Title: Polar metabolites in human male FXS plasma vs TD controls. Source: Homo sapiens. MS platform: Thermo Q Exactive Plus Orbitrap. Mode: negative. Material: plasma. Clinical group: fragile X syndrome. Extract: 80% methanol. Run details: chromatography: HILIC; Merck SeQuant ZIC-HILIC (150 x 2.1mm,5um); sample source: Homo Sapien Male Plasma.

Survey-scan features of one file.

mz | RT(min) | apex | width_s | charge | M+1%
189.041 | 4.85 | 1.2e5 | 21 | - | -
136.014 | 4.85 | 1.1e5 | 33 | - | -
187.073 | 4.85 | 1.1e5 | 26 | - | -
218.068 | 4.85 | 1.1e5 | 37 | - | -
115.050 | 4.85 | 1.1e5 | 10 | - | -
219.088 | 4.85 | 1.0e5 | 26 | - | -
137.071 | 4.85 | 9.9e4 | 23 | - | -
381.076 | 4.85 | 9.8e4 | 33 | - | -
153.066 | 4.85 | 9.1e4 | 13 | - | -
216.052 | 4.85 | 8.2e4 | 10 | - | -
187.098 | 4.85 | 8.2e4 | 19 | - | -
149.082 | 4.85 | 8.2e4 | 10 | - | -
96.044 | 4.85 | 7.8e4 | 19 | - | -
107.060 | 4.85 | 7.5e4 | 6 | - | -
188.082 | 4.85 | 7.3e4 | 9 | - | -
555.239 | 4.86 | 8.9e4 | 19 | 1 | 30
90.008 | 4.88 | 8.8e5 | 56 | - | -
147.067 | 4.88 | 7.5e5 | 27 | - | -
198.078 | 4.88 | 5.9e5 | 29 | - | -
213.089 | 4.88 | 5.0e5 | 23 | - | -
173.082 | 4.88 | 4.6e5 | 27 | - | -
210.078 | 4.88 | 4.2e5 | 21 | - | -
146.035 | 4.88 | 4.1e5 | 24 | - | -
245.078 | 4.88 | 3.9e5 | 14 | - | -
194.996 | 4.88 | 3.3e5 | 16 | - | -
183.067 | 4.88 | 3.2e5 | 23 | - | -
89.013 | 4.88 | 3.1e5 | 21 | - | -
156.056 | 4.88 | 2.7e5 | 21 | - | -
161.082 | 4.88 | 2.7e5 | 27 | - | -
147.030 | 4.88 | 2.5e5 | 21 | - | -
158.035 | 4.88 | 1.9e5 | 21 | - | -
155.035 | 4.88 | 1.8e5 | 23 | - | -
205.072 | 4.88 | 1.7e5 | 23 | - | -
151.061 | 4.88 | 1.7e5 | 23 | - | -
188.093 | 4.88 | 1.6e5 | 21 | - | -
149.035 | 4.88 | 1.4e5 | 21 | - | -
185.046 | 4.88 | 1.4e5 | 27 | - | -
115.029 | 4.88 | 1.4e5 | 21 | - | -
172.051 | 4.88 | 1.3e5 | 23 | - | -
117.045 | 4.88 | 1.3e5 | 23 | - | -
147.055 | 4.88 | 1.2e5 | 26 | - | -
144.019 | 4.88 | 1.2e5 | 19 | - | -
190.061 | 4.88 | 1.0e5 | 26 | - | -
197.057 | 4.88 | 9.9e4 | 7 | - | -
416.015 | 4.88 | 7.8e4 | 15 | - | -
195.067 | 4.88 | 7.7e4 | 6 | - | -
84.942 | 4.88 | 7.7e4 | 43 | - | -
192.077 | 4.88 | 7.5e4 | 23 | - | -
123.066 | 4.88 | 7.4e4 | 16 | - | -
410.158 | 4.88 | 9.2e4 | 11 | 1 | 18
263.023 | 4.90 | 2.0e5 | 12 | - | -
351.133 | 4.90 | 1.9e5 | 13 | - | -
220.084 | 4.90 | 1.1e5 | 5 | - | -
265.121 | 4.90 | 7.5e4 | 4 | - | -
99.044 | 4.90 | 7.2e4 | 9 | - | -
120.065 | 4.92 | 4.3e5 | 53 | - | -
138.019 | 4.92 | 1.1e5 | 234 | - | -
94.040 | 4.92 | 1.1e5 | 20 | - | -
93.045 | 4.92 | 9.7e4 | 14 | - | -
135.038 | 4.92 | 8.5e4 | 19 | - | -
104.024 | 4.95 | 1.1e5 | 11 | - | -
106.036 | 4.95 | 1.1e5 | 17 | - | -
172.949 | 4.95 | 6.7e4 | 6 | - | -
139.006 | 4.97 | 2.1e5 | 76 | - | -
197.045 | 4.97 | 1.4e5 | 14 | - | -
198.113 | 4.97 | 7.5e4 | 7 | - | -
178.072 | 4.99 | 1.3e5 | 20 | - | -
140.071 | 4.99 | 1.2e5 | 70 | - | -
94.976 | 4.99 | 1.2e5 | 24 | - | -
100.998 | 4.99 | 1.0e5 | 6 | - | -
240.100 | 4.99 | 9.5e4 | 6 | - | -
159.113 | 4.99 | 9.3e4 | 14 | - | -
123.901 | 4.99 | 7.6e4 | 11 | - | -
217.084 | 4.99 | 7.1e4 | 7 | - | -
174.954 | 5.02 | 5.9e5 | 27 | - | -
286.912 | 5.02 | 1.7e5 | 20 | - | -
210.931 | 5.02 | 1.2e5 | 24 | - | -
195.905 | 5.02 | 9.7e4 | 34 | - | -
168.049 | 5.02 | 8.6e4 | 53 | - | -
160.060 | 5.04 | 9.0e5 | 14 | 1 | 9
156.943 | 5.04 | 2.3e5 | 27 | - | -
192.087 | 5.07 | 8.3e5 | 40 | - | -
233.924 | 5.07 | 2.8e5 | 25 | - | -
91.039 | 5.07 | 1.8e5 | 14 | - | -
370.869 | 5.07 | 1.6e5 | 17 | 1 | 31
292.140 | 5.07 | 1.2e5 | 16 | 1 | 11
157.012 | 5.07 | 1.0e5 | 10 | - | -
115.050 | 5.07 | 9.5e4 | 9 | - | -
136.033 | 5.07 | 8.9e4 | 10 | - | -
117.927 | 5.07 | 8.0e4 | 24 | - | -
156.066 | 5.07 | 7.7e4 | 23 | - | -
310.902 | 5.09 | 4.8e5 | 20 | - | -
208.934 | 5.09 | 3.2e5 | 26 | - | -
199.037 | 5.09 | 2.8e5 | 16 | - | -
137.023 | 5.09 | 9.0e4 | 36 | - | -
181.061 | 5.09 | 6.7e4 | 7 | - | -
173.957 | 5.11 | 9.1e5 | 26 | 1 | 15
90.008 | 5.11 | 8.3e5 | 7 | - | -
130.086 | 5.11 | 7.3e5 | 7 | - | -
170.996 | 5.11 | 6.1e5 | 151 | - | -
155.946 | 5.11 | 3.8e5 | 26 | - | -
288.986 | 5.11 | 3.0e5 | 9 | - | -
234.921 | 5.11 | 2.0e5 | 23 | - | -
253.120 | 5.11 | 1.4e5 | 11 | - | -
252.100 | 5.11 | 1.4e5 | 3 | - | -
212.057 | 5.11 | 1.1e5 | 32 | - | -
149.035 | 5.11 | 9.8e4 | 6 | - | -
288.909 | 5.11 | 9.5e4 | 17 | - | -
144.019 | 5.11 | 9.4e4 | 6 | - | -
192.997 | 5.11 | 9.2e4 | 7 | - | -
119.043 | 5.11 | 8.7e4 | 6 | - | -
165.066 | 5.11 | 8.2e4 | 16 | - | -
154.086 | 5.11 | 8.1e4 | 21 | - | -
226.084 | 5.11 | 7.2e4 | 4 | - | -
154.050 | 5.11 | 6.9e4 | 21 | - | -
270.976 | 5.12 | 5.4e5 | 9 | - | -
312.899 | 5.12 | 7.9e4 | 19 | - | -
287.990 | 5.12 | 6.9e4 | 10 | - | -
293.891 | 5.14 | 1.6e5 | 19 | - | -
269.979 | 5.14 | 1.6e5 | 7 | - | -
294.888 | 5.14 | 1.1e5 | 20 | - | -
336.899 | 5.14 | 1.1e5 | 19 | 1 | 19
311.902 | 5.14 | 1.0e5 | 19 | - | -
126.055 | 5.14 | 8.2e4 | 26 | - | -
97.181 | 5.14 | 6.7e4 | 17 | - | -
87.007 | 5.16 | 7.6e5 | 60 | - | -
96.976 | 5.16 | 6.3e5 | 62 | - | -
135.970 | 5.16 | 3.2e5 | 298 | - | -
122.975 | 5.16 | 3.2e5 | 50 | - | -
221.012 | 5.16 | 2.6e5 | 8 | - | -
186.045 | 5.16 | 2.4e5 | 13 | - | -
103.998 | 5.16 | 8.6e4 | 10 | - | -
95.013 | 5.16 | 7.6e4 | 19 | - | -
150.041 | 5.16 | 6.9e4 | 11 | - | -
89.050 | 5.19 | 2.4e5 | 11 | - | -
89.028 | 5.19 | 1.4e5 | 11 | - | -
190.050 | 5.19 | 1.1e5 | 16 | - | -
123.901 | 5.19 | 7.4e4 | 11 | - | -
234.932 | 5.19 | 6.8e4 | 9 | - | -
267.110 | 5.19 | 1.6e5 | 27 | - | -
89.026 | 5.21 | 5.1e5 | 9 | - | -
89.017 | 5.21 | 1.5e5 | 7 | - | -
207.077 | 5.21 | 8.2e4 | 6 | - | -
149.993 | 5.21 | 6.7e4 | 14 | - | -
89.015 | 5.23 | 1.2e5 | 10 | - | -
127.039 | 5.23 | 8.1e4 | 17 | - | -
103.002 | 5.23 | 6.8e4 | 10 | - | -
144.045 | 5.26 | 1.3e5 | 22 | - | -
89.029 | 5.26 | 1.0e5 | 10 | - | -
84.019 | 5.26 | 7.4e4 | 6 | - | -
99.044 | 5.28 | 7.2e4 | 26 | - | -
235.953 | 5.31 | 7.5e5 | 22 | - | -
120.065 | 5.31 | 4.4e5 | 6 | - | -
314.931 | 5.31 | 1.3e5 | 22 | 1 | 21
154.086 | 5.31 | 7.6e4 | 19 | - | -
209.948 | 5.33 | 2.3e5 | 9 | - | -
103.014 | 5.33 | 7.6e4 | 10 | - | -
79.029 | 5.35 | 1.1e5 | 19 | - | -
108.032 | 5.35 | 1.0e5 | 19 | - | -
92.032 | 5.35 | 9.8e4 | 11 | - | -
222.063 | 5.35 | 8.1e4 | 4 | - | -
313.931 | 5.38 | 8.1e5 | 22 | - | -
236.953 | 5.38 | 9.0e4 | 11 | - | -
215.064 | 5.38 | 9.0e4 | 11 | - | -
295.920 | 5.38 | 6.8e4 | 22 | - | -
391.909 | 5.38 | 1.7e5 | 22 | 1 | 33
76.003 | 5.40 | 3.8e5 | 11 | - | -
115.050 | 5.40 | 1.3e5 | 13 | - | -
126.030 | 5.40 | 7.6e4 | 10 | - | -
187.098 | 5.40 | 7.4e4 | 11 | - | -
94.003 | 5.42 | 2.7e5 | 13 | - | -
180.077 | 5.42 | 9.7e4 | 17 | - | -
134.972 | 5.42 | 9.0e4 | 34 | - | -
96.044 | 5.42 | 8.8e4 | 10 | - | -
162.041 | 5.42 | 8.8e4 | 16 | - | -
186.041 | 5.42 | 7.1e4 | 20 | - | -
84.027 | 5.42 | 7.0e4 | 6 | - | -
315.928 | 5.45 | 1.1e5 | 20 | - | -
207.088 | 5.45 | 1.0e5 | 6 | - | -
153.066 | 5.45 | 8.1e4 | 11 | - | -
93.033 | 5.47 | 6.2e5 | 16 | - | -
116.034 | 5.47 | 4.7e5 | 11 | - | -
122.071 | 5.47 | 1.7e5 | 24 | - | -
129.037 | 5.50 | 8.5e5 | 6 | - | -
94.976 | 5.50 | 1.2e5 | 20 | - | -
213.012 | 5.52 | 1.4e5 | 9 | - | -
133.991 | 5.52 | 7.8e4 | 6 | - | -
119.034 | 5.54 | 7.2e5 | 17 | - | -
184.097 | 5.54 | 5.9e5 | 16 | - | -
137.023 | 5.54 | 8.7e4 | 26 | - | -
143.070 | 5.54 | 7.5e4 | 6 | - | -
96.976 | 5.57 | 6.4e5 | 26 | - | -
128.029 | 5.57 | 1.7e5 | 9 | - | -
272.883 | 5.57 | 8.4e4 | 43 | - | -
237.091 | 5.57 | 8.5e5 | 19 | - | -
151.006 | 5.59 | 8.8e5 | 14 | 1 | 8
108.019 | 5.59 | 7.8e5 | 11 | - | -
162.066 | 5.59 | 7.8e5 | 23 | - | -
172.062 | 5.59 | 6.5e5 | 14 | - | -
93.033 | 5.59 | 5.9e5 | 26 | - | -
